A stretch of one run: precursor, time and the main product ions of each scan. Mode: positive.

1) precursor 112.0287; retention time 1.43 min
103.021 64
103.046 15
112.029 100

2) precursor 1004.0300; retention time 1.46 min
215.075 41
279.141 30
390.971 51
413.289 28
590.862 38
631.055 5
685.411 23
696.134 18
733.924 63
738.411 39
740.403 39
798.933 35
904.261 15
904.495 24
909.733 27
943.994 100
944.998 48
945.989 33

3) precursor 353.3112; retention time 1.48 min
145.170 40
161.058 100
161.137 39
170.221 41
209.016 46
218.174 49
251.998 47
328.009 52
337.012 48
351.217 55
351.248 42
351.285 69

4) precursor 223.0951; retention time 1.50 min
97.968 40
130.996 36
136.080 47
141.960 22
151.094 39
153.987 30
161.981 32
163.983 27
174.995 45
182.977 56
183.112 36
193.068 56
223.092 100

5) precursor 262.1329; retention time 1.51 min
112.025 100
115.086 39
135.116 50
142.939 29
181.148 15
199.039 54
207.090 30
209.071 52
209.122 45
220.072 42
227.169 36
243.044 10
244.053 42
260.240 29

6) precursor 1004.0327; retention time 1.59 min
381.300 28
439.847 21
451.099 32
463.847 29
550.221 27
570.634 26
605.988 31
683.334 28
723.984 37
735.397 26
735.974 31
745.779 32
766.778 35
767.820 51
774.003 36
804.783 45
826.814 25
873.198 19
879.526 45
893.902 26
894.902 19
899.504 48
910.196 31
922.044 21
943.985 100
944.986 76
945.973 46
970.855 20

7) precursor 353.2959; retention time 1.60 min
131.068 21
133.060 64
142.120 58
151.096 48
161.061 30
161.128 53
166.207 36
175.027 56
179.073 52
185.964 72
218.171 100
239.008 37
251.004 36
253.010 64
261.059 70
264.020 33
266.027 44
307.151 74
309.038 47
313.046 35
317.084 40
331.798 19
351.280 60
351.318 49

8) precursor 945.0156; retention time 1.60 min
265.055 85
349.951 100
395.066 35
423.298 72
423.486 13
441.212 61
441.417 41
505.611 19
517.109 46
541.947 54
601.865 52
636.933 57
709.815 65
774.208 78
774.967 39
803.203 54
819.808 57
881.486 69
902.909 31
925.116 48

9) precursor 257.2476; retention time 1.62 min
100.076 39
125.054 39
127.957 30
131.000 29
173.042 30
181.038 29
188.002 32
197.078 27
213.031 40
237.142 10
239.036 18
239.149 100
240.164 34
257.246 66

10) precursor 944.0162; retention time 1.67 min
294.229 100
359.098 83
462.965 46
511.837 12
550.527 12
707.818 90
717.941 73
728.367 49
792.780 63
794.036 49
813.018 93
828.842 68
833.742 54
850.304 68
851.035 29
856.082 90
863.920 63
885.965 98
894.605 81
911.962 49

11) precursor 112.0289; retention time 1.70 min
96.083 34
112.030 100

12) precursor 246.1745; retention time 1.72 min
131.007 53
136.922 45
163.034 39
182.047 25
199.997 18
229.165 50
246.171 100

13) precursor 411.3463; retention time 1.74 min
102.091 32
160.140 31
218.174 49
276.218 30
289.736 32
324.010 24
334.115 36
350.882 27
351.222 25
351.248 15
355.186 31
377.223 25
409.157 30
409.315 100
409.366 26

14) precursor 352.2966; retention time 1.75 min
77.075 77
134.070 77
134.996 94
152.148 31
154.952 88
160.142 85
161.854 65
218.173 90
248.115 48
261.047 56
266.136 100
291.076 54
291.219 77
292.984 79
293.195 98
297.076 21
310.029 71
312.898 77
317.179 50
317.293 65

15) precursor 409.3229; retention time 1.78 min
127.096 32
160.131 46
176.981 29
218.177 30
256.973 41
264.897 28
276.223 31
287.964 36
318.976 28
347.009 13
348.270 42
349.125 47
361.428 18
366.055 24
368.198 40
371.156 24
388.461 17
407.087 36
409.328 100

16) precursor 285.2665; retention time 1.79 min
105.068 48
160.052 28
187.171 50
209.186 43
223.094 100
225.104 45
265.143 34
266.259 71
282.887 42
283.148 41
283.179 12

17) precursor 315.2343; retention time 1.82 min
127.114 25
132.050 44
184.161 33
185.086 56
199.008 100
203.018 46
216.204 18
218.124 53
221.000 47
221.992 44
223.040 58
223.090 64
225.110 51
227.968 57
255.031 49
279.138 54
298.154 67
299.857 50

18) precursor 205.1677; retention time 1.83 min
96.038 11
111.103 35
113.018 16
120.105 41
122.080 24
123.118 28
129.111 100
138.117 24
142.122 38
144.143 27
144.985 21
158.051 43
160.964 32
166.038 34
167.142 83
169.088 34
170.084 21
181.173 32
186.059 33
186.964 35
188.073 30
195.133 30
199.179 40
205.165 66

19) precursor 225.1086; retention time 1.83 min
98.980 29
108.959 27
120.042 12
131.000 25
136.964 13
152.974 23
178.047 39
182.978 29
197.769 16
199.005 25
207.041 25
207.093 19
208.047 9
209.096 19
215.128 12
223.095 100
225.107 57

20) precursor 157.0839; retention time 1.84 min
110.069 31
112.029 100
112.053 10
112.080 27
112.110 21
113.026 25
113.959 36
116.978 28
155.098 33

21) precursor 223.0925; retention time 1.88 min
86.906 18
90.905 18
106.146 18
126.097 24
134.998 20
148.985 17
159.064 13
160.987 17
161.986 19
174.193 10
175.997 17
177.006 18
191.897 6
192.189 6
194.000 26
206.074 16
206.995 16
207.052 17
207.095 14
221.085 19
223.091 100

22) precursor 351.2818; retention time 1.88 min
142.124 79
160.132 69
196.082 53
196.980 60
218.174 53
251.000 40
251.129 71
289.008 49
292.095 35
304.045 58
305.101 78
313.176 62
317.098 61
333.296 47
334.118 35
335.043 81
349.006 54
349.193 100
349.281 58

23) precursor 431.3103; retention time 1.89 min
194.972 36
201.054 61
214.113 39
229.072 44
258.138 40
266.178 39
283.021 37
292.970 43
341.025 42
350.111 42
350.204 37
355.085 41
373.129 53
379.107 59
387.237 31
397.268 39
431.308 100

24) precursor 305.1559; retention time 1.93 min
83.109 37
122.034 31
137.061 53
142.159 24
159.001 19
187.909 18
198.021 7
214.918 25
224.943 15
231.833 3
244.940 22
257.078 27
266.006 10
283.185 25
288.140 22
300.281 23
303.140 5
305.153 100

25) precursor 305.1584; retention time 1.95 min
76.046 17
105.033 9
121.064 12
122.034 14
137.010 19
137.061 27
138.068 15
143.082 15
147.077 15
158.044 14
160.132 14
163.041 13
172.096 12
213.101 9
218.071 10
224.105 6
226.126 14
241.084 14
243.143 13
247.163 8
261.060 8
303.147 13
305.154 100

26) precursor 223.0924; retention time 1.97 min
80.101 10
112.992 5
131.000 11
131.053 24
144.992 28
164.966 21
164.999 15
175.019 20
183.983 13
186.116 16
223.091 100

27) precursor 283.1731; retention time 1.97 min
95.085 31
125.872 37
127.044 50
166.164 31
177.118 40
191.054 34
221.118 45
221.189 33
223.097 100
239.021 39
251.016 41
262.976 42
265.146 31
281.103 30
281.161 37

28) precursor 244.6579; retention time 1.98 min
127.139 88
130.079 62
131.959 66
162.052 80
165.063 93
167.035 82
167.063 88
173.155 71
181.052 82
181.923 88
183.096 73
188.095 77
194.189 54
197.050 89
199.177 91
202.913 61
203.997 82
204.993 43
207.110 46
225.107 64
226.995 71
229.081 96
242.948 68
243.118 100

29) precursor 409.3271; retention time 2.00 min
102.093 20
149.020 20
158.006 12
160.124 24
160.203 8
160.833 11
161.136 23
176.962 13
185.078 18
210.226 18
211.101 18
218.166 20
218.190 20
223.087 36
227.058 13
270.223 14
276.223 20
288.083 16
291.086 18
307.019 16
318.905 23
343.116 18
347.005 17
349.014 19
369.104 17
390.979 12
403.373 16
409.328 100

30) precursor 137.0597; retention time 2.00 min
94.036 51
101.938 46
113.959 89
118.926 24
120.107 80
121.036 69
137.062 100

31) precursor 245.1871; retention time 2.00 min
102.097 71
132.967 59
137.059 45
183.074 65
183.149 77
184.066 52
185.002 58
187.092 100
207.127 74
234.239 47
235.994 55
239.153 76
243.078 52
243.117 74

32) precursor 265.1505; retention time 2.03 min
98.988 44
99.045 14
111.082 52
119.087 56
131.005 48
158.006 66
162.090 43
166.084 50
170.972 66
175.040 51
187.964 11
195.122 50
202.952 41
205.044 18
207.058 100
220.136 6
221.047 60
229.123 11
247.119 36
250.131 60
263.089 37
263.228 21
265.148 30

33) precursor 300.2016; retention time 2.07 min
94.042 21
122.041 36
133.086 34
135.079 18
137.056 96
151.055 35
153.062 19
169.039 29
177.109 73
178.095 30
181.044 21
185.126 20
191.093 24
200.085 24
207.058 28
209.055 28
239.146 22
247.038 24
252.005 31
257.251 26
258.254 23
259.063 32
261.971 22
281.130 19
282.142 20
283.174 100
284.180 32
285.104 32

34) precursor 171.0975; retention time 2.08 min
127.074 53
130.998 31
137.020 35
141.051 43
144.102 38
150.010 37
152.069 38
160.037 46
169.050 44
171.094 100

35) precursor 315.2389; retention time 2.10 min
131.006 83
133.047 52
134.989 51
144.978 57
149.056 54
160.124 55
164.044 77
166.061 59
180.046 57
182.060 54
186.118 63
194.060 95
197.080 100
201.161 57
209.085 52
210.082 52
217.057 64
218.080 63
221.035 65
251.777 53
255.234 54
263.086 90
270.104 55
281.263 80
282.105 52
298.136 52
299.237 61
309.108 72

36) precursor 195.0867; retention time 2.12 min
116.961 31
135.123 30
138.063 36
139.879 31
140.947 16
147.812 5
151.094 43
151.978 38
154.984 41
176.999 41
186.029 34
186.048 36
193.153 28
195.087 100

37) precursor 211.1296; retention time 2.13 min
131.104 34
149.121 33
150.095 27
155.078 23
155.827 28
163.072 30
173.040 10
175.907 23
180.001 25
182.149 27
191.013 36
195.100 30
195.119 24
209.080 29
209.125 23
211.132 100

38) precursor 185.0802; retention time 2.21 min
95.007 20
95.927 22
97.967 7
98.970 11
100.854 8
109.025 12
110.033 41
124.081 14
125.056 42
127.089 8
130.045 19
132.098 26
140.039 19
145.016 4
153.053 22
154.063 16
165.081 20
169.082 21
170.086 23
183.023 16
183.101 32
185.079 100

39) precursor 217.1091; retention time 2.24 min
100.034 25
121.080 15
135.080 15
140.074 24
156.115 28
172.992 32
174.987 27
183.098 15
188.059 29
198.119 22
199.086 31
200.166 31
201.108 29
215.079 28
217.106 100

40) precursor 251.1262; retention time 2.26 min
105.033 12
126.977 12
136.071 12
151.131 2
186.061 22
191.125 18
208.145 22
231.106 17
232.072 14
233.052 15
235.175 16
237.175 9
249.216 16
251.124 100

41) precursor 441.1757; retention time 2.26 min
211.095 66
237.120 75
272.152 66
273.132 100
280.155 75
301.057 47
331.149 21
343.075 68
345.120 55
375.130 100
381.090 60
393.813 38
394.026 34
395.180 64
403.824 26
405.161 49
436.859 70
438.228 47
438.987 51

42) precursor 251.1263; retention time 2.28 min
124.956 8
125.058 9
141.094 8
143.072 11
159.958 7
171.097 12
177.052 7
178.081 7
186.002 12
191.065 9
193.073 7
193.106 8
203.114 6
204.079 7
209.024 7
217.109 9
217.150 9
218.110 7
219.145 8
225.074 11
232.075 8
233.080 8
233.110 7
235.774 9
247.225 7
249.112 8
249.244 7
251.125 100

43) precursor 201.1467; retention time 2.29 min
102.091 71
111.077 64
112.950 31
113.075 93
116.014 83
116.903 83
123.045 59
124.083 61
127.071 100
132.105 90
139.907 25
140.046 51
148.018 56
152.964 63
156.034 78
159.011 58
161.015 75
164.968 20
165.098 100
171.089 66
174.227 17
179.068 71
181.073 80
181.088 93
185.102 51
199.061 59
199.098 58
199.182 68

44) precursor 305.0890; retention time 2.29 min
132.984 36
151.038 39
185.077 47
188.059 69
195.974 39
205.095 38
211.202 35
217.132 54
217.913 29
234.919 44
244.149 38
245.186 30
245.994 31
255.259 40
259.061 100
260.073 45
267.058 50
268.061 43
269.128 32
284.016 45
285.144 43
285.282 51
287.147 35
288.975 31
290.991 51
303.127 43
303.192 43
305.085 87

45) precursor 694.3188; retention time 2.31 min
159.074 58
187.024 48
200.986 45
214.122 49
251.119 100
266.035 63
313.071 45
364.123 44
385.208 46
396.693 66
419.808 50
425.146 52
438.200 48
456.220 48
463.149 48
507.067 51
510.240 64
517.114 43
548.248 50
619.367 70
633.513 52
643.671 53
646.279 44
646.816 50
688.818 44
692.683 65
692.814 63
694.322 51

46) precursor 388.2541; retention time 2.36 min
85.028 22
123.079 20
177.109 21
193.915 16
228.136 24
276.289 22
277.183 16
279.131 18
279.956 16
286.309 25
311.039 19
327.200 22
328.194 20
331.284 16
338.692 29
342.089 16
349.137 17
351.151 16
352.121 18
370.938 18
371.228 100
372.169 27
372.223 17
373.241 16
385.235 25
386.068 21
386.166 18
386.226 39

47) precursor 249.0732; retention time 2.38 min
109.100 55
122.065 69
132.103 49
133.104 54
143.949 77
144.050 17
158.056 62
170.076 55
179.177 57
187.105 15
201.162 51
203.069 52
208.139 100
211.064 46
213.110 38
232.070 29
236.067 54

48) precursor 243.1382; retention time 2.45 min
98.089 52
103.030 14
108.086 28
113.064 38
126.915 42
129.071 30
129.101 47
132.103 62
149.093 52
159.107 44
165.086 33
167.104 45
167.143 55
170.978 45
187.100 57
196.071 32
198.004 49
202.952 48
207.096 43
208.140 55
209.108 52
210.137 41
227.172 52
232.822 12
240.232 13
241.100 55
241.141 100
243.137 26

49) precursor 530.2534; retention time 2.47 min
118.066 36
119.056 25
129.069 27
129.096 25
136.076 46
144.844 25
213.130 30
253.111 27
264.059 33
293.117 30
296.106 26
296.312 36
334.934 26
354.160 25
360.075 32
383.199 25
433.116 32
437.326 29
456.199 28
471.185 36
472.084 26
472.206 26
474.079 27
521.248 32
524.595 34
525.927 30
528.550 34
530.253 100

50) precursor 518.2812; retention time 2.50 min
166.090 62
181.044 46
185.072 47
194.936 46
197.118 49
203.137 46
204.142 56
227.091 53
227.121 65
238.757 42
265.108 100
270.141 45
285.128 43
287.127 43
298.137 85
307.121 49
308.000 60
316.153 47
353.048 46
368.175 57
369.242 45
429.227 94
430.238 67
438.242 47
450.720 58
477.069 54
490.133 53
512.761 48

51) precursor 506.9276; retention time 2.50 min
110.071 76
123.043 78
163.074 100
185.124 75
203.080 73
214.108 73
230.070 75
232.064 92
249.119 86
255.094 76
270.167 73
277.107 83
279.118 78
285.182 73
293.134 90
342.696 86
375.197 86
406.111 83
420.098 90
432.064 78
451.113 75
455.723 69
479.864 85
500.920 88
501.272 80
501.593 73
504.043 86
504.250 100

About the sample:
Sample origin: Homo sapiens
MS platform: maXis
Study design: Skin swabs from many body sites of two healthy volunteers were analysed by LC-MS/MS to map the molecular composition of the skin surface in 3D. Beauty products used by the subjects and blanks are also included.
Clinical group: healthy
Material: skin swab
Extract: ethanol-water (1:1)
Method: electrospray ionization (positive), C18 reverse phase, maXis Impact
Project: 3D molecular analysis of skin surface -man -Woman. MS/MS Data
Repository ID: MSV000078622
